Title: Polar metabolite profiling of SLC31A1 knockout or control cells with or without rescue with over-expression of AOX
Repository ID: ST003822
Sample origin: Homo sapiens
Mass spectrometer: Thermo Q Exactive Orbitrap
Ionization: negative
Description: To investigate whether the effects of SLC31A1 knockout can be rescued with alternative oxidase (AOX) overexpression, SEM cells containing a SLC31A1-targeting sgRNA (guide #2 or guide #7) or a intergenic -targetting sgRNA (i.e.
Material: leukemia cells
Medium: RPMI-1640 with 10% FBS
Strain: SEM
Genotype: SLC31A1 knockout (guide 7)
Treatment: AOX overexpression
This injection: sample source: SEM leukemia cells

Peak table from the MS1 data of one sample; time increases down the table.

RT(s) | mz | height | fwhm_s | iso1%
680 | 417.054 | 1.5e5 | 8 | -
680 | 484.065 | 9.5e4 | 8 | -
680 | 497.061 | 8.8e4 | 7 | -
680 | 371.540 | 9.3e4 | 10 | -
680 | 154.006 | 8.0e4 | 8 | -
681 | 443.015 | 1.3e5 | 12 | 17
682 | 87.009 | 8.7e5 | 14 | -
682 | 167.045 | 3.3e5 | 18 | -
682 | 126.020 | 1.7e5 | 63 | -
682 | 439.025 | 1.1e5 | 9 | -
682 | 168.985 | 9.3e4 | 11 | -
682 | 164.985 | 8.5e4 | 15 | -
683 | 441.052 | 3.4e5 | 16 | 20
683 | 380.054 | 2.5e5 | 11 | -
683 | 345.060 | 2.2e5 | 16 | -
683 | 643.122 | 8.7e4 | 14 | -
683 | 304.997 | 1.6e6 | 7 | -
683 | 306.017 | 1.6e6 | 10 | -
683 | 409.101 | 1.3e6 | 23 | 21
683 | 381.050 | 1.1e6 | 13 | 14
683 | 100.988 | 7.1e5 | 8 | -
683 | 88.985 | 6.3e5 | 5 | -
683 | 426.060 | 6.3e5 | 9 | -
683 | 362.086 | 4.4e5 | 14 | -
683 | 263.023 | 4.1e5 | 10 | 11
683 | 233.012 | 3.9e5 | 11 | -
683 | 304.001 | 3.7e5 | 6 | -
683 | 301.022 | 3.5e5 | 10 | -
683 | 365.019 | 2.9e5 | 10 | 7
683 | 245.031 | 2.7e5 | 25 | -
683 | 221.939 | 2.6e5 | 11 | -
683 | 261.007 | 2.3e5 | 10 | -
683 | 161.027 | 2.3e5 | 12 | -
683 | 336.059 | 2.2e5 | 10 | -
683 | 201.041 | 2.1e5 | 18 | -
683 | 135.057 | 1.8e5 | 298 | -
683 | 338.968 | 1.7e5 | 13 | -
683 | 381.080 | 1.6e5 | 13 | -
683 | 399.059 | 1.2e5 | 21 | -
683 | 148.034 | 1.2e5 | 18 | -
683 | 323.008 | 1.0e5 | 3 | -
683 | 232.016 | 1.0e5 | 8 | -
683 | 250.951 | 9.8e4 | 11 | -
683 | 461.096 | 8.7e4 | 43 | -
683 | 523.076 | 8.2e4 | 20 | -
685 | 128.969 | 7.4e5 | 15 | -
685 | 90.993 | 6.5e5 | 15 | -
685 | 322.972 | 3.7e5 | 10 | -
685 | 200.954 | 3.0e5 | 12 | -
685 | 211.035 | 3.0e5 | 14 | -
685 | 89.010 | 3.0e5 | 12 | -
685 | 222.937 | 2.3e5 | 9 | -
685 | 410.992 | 2.2e5 | 10 | 15
685 | 215.057 | 1.8e5 | 20 | -
685 | 165.035 | 1.7e5 | 14 | -
685 | 418.961 | 1.6e5 | 14 | 13
685 | 186.966 | 1.5e5 | 17 | -
685 | 254.992 | 1.5e5 | 16 | -
685 | 306.001 | 1.1e5 | 11 | -
685 | 201.053 | 1.0e5 | 14 | -
685 | 165.032 | 9.6e4 | 23 | -
685 | 269.016 | 9.2e4 | 8 | -
685 | 88.979 | 8.5e4 | 8 | -
686 | 245.012 | 1.6e5 | 14 | -
686 | 320.996 | 1.4e5 | 10 | -
686 | 277.019 | 1.3e5 | 20 | -
686 | 298.918 | 1.5e6 | 12 | -
686 | 290.949 | 6.2e5 | 8 | 14
686 | 132.996 | 3.2e5 | 17 | -
686 | 340.984 | 3.1e5 | 15 | -
686 | 202.942 | 2.0e5 | 11 | -
686 | 467.087 | 1.5e5 | 17 | 10
686 | 130.966 | 1.4e5 | 11 | -
686 | 310.051 | 1.1e5 | 10 | -
686 | 129.969 | 1.0e5 | 8 | -
686 | 150.952 | 8.1e4 | 6 | -
686 | 531.035 | 7.9e4 | 10 | 27
687 | 300.915 | 1.3e5 | 9 | -
688 | 88.966 | 3.0e5 | 11 | -
688 | 204.981 | 2.6e5 | 11 | -
688 | 235.028 | 2.4e5 | 14 | -
688 | 197.913 | 1.4e5 | 32 | -
688 | 375.059 | 1.3e5 | 14 | -
688 | 299.918 | 1.3e5 | 12 | -
688 | 154.948 | 1.2e5 | 11 | -
688 | 88.996 | 1.0e5 | 14 | -
688 | 226.933 | 9.7e4 | 12 | -
688 | 153.946 | 8.8e4 | 29 | -
688 | 244.016 | 8.4e4 | 5 | -
689 | 99.009 | 7.3e5 | 345 | -
689 | 409.045 | 3.8e5 | 23 | 19
689 | 321.010 | 3.1e5 | 15 | 21
689 | 153.991 | 2.0e5 | 14 | -
689 | 235.011 | 1.6e5 | 13 | -
689 | 305.064 | 1.5e5 | 8 | -
689 | 408.048 | 1.1e5 | 23 | -
689 | 149.955 | 8.9e4 | 12 | -
689 | 262.026 | 8.9e4 | 11 | -
691 | 205.000 | 8.6e5 | 14 | 6
691 | 364.054 | 1.9e5 | 17 | -
691 | 155.036 | 1.5e5 | 21 | -
691 | 78.959 | 1.1e5 | 9 | -
691 | 143.036 | 1.0e5 | 20 | -
691 | 138.002 | 9.6e4 | 23 | -
691 | 87.045 | 8.9e4 | 12 | -
691 | 84.009 | 8.3e4 | 6 | -
692 | 423.025 | 8.8e5 | 3 | -
692 | 364.993 | 4.9e5 | 3 | 19
692 | 379.035 | 3.8e5 | 3 | -
692 | 350.978 | 2.5e5 | 3 | -
692 | 260.994 | 2.4e5 | 6 | -
692 | 422.028 | 2.2e5 | 4 | -
692 | 335.009 | 1.5e5 | 3 | -
692 | 110.970 | 3.3e5 | 20 | -
692 | 200.966 | 2.4e5 | 18 | -
692 | 273.007 | 2.1e5 | 6 | -
692 | 588.078 | 2.1e5 | 11 | 17
692 | 357.048 | 1.3e5 | 11 | -
692 | 209.977 | 1.0e5 | 15 | -
694 | 203.021 | 9.0e5 | 15 | -
694 | 112.988 | 3.6e5 | 9 | -
694 | 210.973 | 2.9e5 | 34 | -
694 | 154.003 | 1.5e5 | 8 | -
694 | 538.087 | 1.3e5 | 11 | -
694 | 231.052 | 1.2e5 | 16 | -
694 | 157.088 | 8.6e4 | 21 | -
695 | 89.011 | 1.5e5 | 9 | -
695 | 197.975 | 1.5e5 | 6 | -
697 | 288.951 | 2.0e5 | 29 | -
697 | 128.036 | 1.0e6 | 86 | -
697 | 425.096 | 4.1e5 | 40 | 20
697 | 617.158 | 2.8e5 | 11 | 25
697 | 154.004 | 2.3e5 | 14 | -
697 | 363.095 | 1.8e5 | 15 | -
697 | 272.042 | 1.6e5 | 15 | -
697 | 611.153 | 1.5e5 | 12 | -
697 | 187.026 | 1.3e5 | 58 | -
698 | 257.983 | 1.5e6 | 4 | -
698 | 306.987 | 1.4e6 | 3 | 13
698 | 423.025 | 4.1e5 | 3 | -
698 | 393.049 | 1.1e5 | 9 | -
698 | 276.988 | 8.8e4 | 6 | -
698 | 186.005 | 4.4e5 | 15 | -
698 | 265.021 | 2.9e5 | 12 | -
698 | 452.084 | 2.3e5 | 11 | -
698 | 308.074 | 1.1e5 | 11 | -
698 | 225.538 | 8.8e4 | 6 | -
700 | 96.960 | 1.4e6 | 8 | -
700 | 87.009 | 6.4e5 | 12 | -
700 | 293.053 | 4.5e5 | 17 | -
700 | 231.016 | 2.6e5 | 18 | -
700 | 142.015 | 2.1e5 | 24 | -
700 | 391.034 | 1.9e5 | 9 | -
700 | 118.942 | 1.1e5 | 12 | -
700 | 611.115 | 1.0e5 | 14 | -
700 | 139.004 | 9.8e4 | 34 | -
700 | 261.074 | 9.4e4 | 12 | -
701 | 129.020 | 1.6e6 | 8 | -
701 | 217.036 | 5.6e5 | 18 | -
701 | 124.017 | 3.7e5 | 12 | -
701 | 512.097 | 1.2e5 | 11 | -
701 | 495.081 | 9.5e4 | 12 | -
701 | 215.978 | 8.4e4 | 9 | -
701 | 101.061 | 8.4e4 | 17 | -
703 | 511.076 | 1.4e5 | 11 | -
703 | 308.980 | 4.9e5 | 17 | -
703 | 125.025 | 3.4e5 | 20 | -
703 | 211.002 | 2.0e5 | 21 | -
703 | 312.009 | 1.9e5 | 40 | -
703 | 320.064 | 1.4e5 | 21 | -
703 | 514.096 | 1.1e5 | 12 | -
703 | 304.983 | 9.2e4 | 8 | -
705 | 121.041 | 1.0e5 | 26 | -
705 | 169.008 | 8.8e4 | 17 | -
705 | 539.986 | 8.2e4 | 12 | -
706 | 365.038 | 2.9e5 | 16 | 19
706 | 313.005 | 6.1e5 | 46 | -
706 | 351.039 | 5.3e5 | 12 | 12
706 | 151.994 | 4.8e5 | 8 | -
706 | 513.092 | 4.7e5 | 14 | -
706 | 439.055 | 4.0e5 | 9 | -
706 | 318.048 | 2.9e5 | 34 | -
706 | 123.009 | 2.6e5 | 54 | -
706 | 347.027 | 2.5e5 | 12 | 15
706 | 449.077 | 2.3e5 | 21 | -
706 | 233.031 | 2.2e5 | 23 | -
706 | 237.026 | 2.0e5 | 12 | -
706 | 229.960 | 1.6e5 | 44 | -
706 | 300.037 | 1.4e5 | 3 | -
706 | 350.043 | 1.3e5 | 9 | -
706 | 165.067 | 1.1e5 | 20 | -
706 | 215.021 | 1.1e5 | 12 | -
706 | 504.932 | 9.9e4 | 12 | -
706 | 154.009 | 9.9e4 | 8 | -
706 | 493.088 | 8.5e4 | 9 | -
706 | 438.059 | 8.3e4 | 11 | -
708 | 482.963 | 2.1e5 | 17 | 8
708 | 362.053 | 1.8e5 | 11 | -
708 | 96.004 | 1.7e5 | 20 | -
708 | 214.986 | 1.3e5 | 18 | -
